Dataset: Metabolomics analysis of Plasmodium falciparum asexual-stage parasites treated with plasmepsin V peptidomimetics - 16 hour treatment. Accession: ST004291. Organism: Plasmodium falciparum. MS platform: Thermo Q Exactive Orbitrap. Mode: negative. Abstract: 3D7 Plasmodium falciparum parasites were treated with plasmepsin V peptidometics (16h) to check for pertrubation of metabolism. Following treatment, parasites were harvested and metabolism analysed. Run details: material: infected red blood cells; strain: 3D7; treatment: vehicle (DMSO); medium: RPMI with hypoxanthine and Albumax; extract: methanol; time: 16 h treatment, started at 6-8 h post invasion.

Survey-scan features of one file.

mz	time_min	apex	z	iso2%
280.265	4.09	1.2e5	-	-
954.572	4.09	6.4e4	-	-
785.540	4.09	6.4e4	-	-
599.320	4.11	2.7e5	1	-
700.531	4.11	2.6e5	-	-
871.660	4.11	2.5e5	-	-
183.139	4.11	2.3e5	-	-
206.163	4.11	2.1e5	-	-
371.125	4.11	1.6e5	-	-
207.139	4.11	1.2e5	-	-
181.124	4.11	1.2e5	-	-
619.293	4.11	6.5e4	-	-
278.249	4.11	6.0e4	-	-
165.128	4.12	2.1e5	-	-
313.918	4.12	1.4e5	-	-
348.889	4.12	1.2e5	-	-
296.667	4.12	1.2e5	-	-
185.082	4.12	1.1e5	-	-
311.654	4.12	1.1e5	-	-
91.288	4.12	1.1e5	-	-
139.113	4.12	7.0e4	-	-
761.548	4.14	3.6e5	-	-
96.988	4.14	3.1e5	-	-
233.155	4.14	1.4e5	-	-
253.144	4.14	1.2e5	-	-
209.095	4.16	3.2e5	-	-
169.123	4.16	2.6e5	-	-
332.678	4.16	1.6e5	-	-
389.877	4.16	1.3e5	-	-
620.397	4.16	6.8e4	-	-
819.633	4.16	6.6e4	-	-
568.832	4.17	6.1e4	-	-
94.981	4.19	2.7e5	-	-
303.909	4.19	1.4e5	-	-
193.123	4.19	1.3e5	-	-
111.045	4.19	1.2e5	-	-
235.170	4.19	1.1e5	-	-
616.472	4.19	9.8e4	-	-
932.584	4.20	1.2e5	-	-
210.122	4.20	9.6e4	-	-
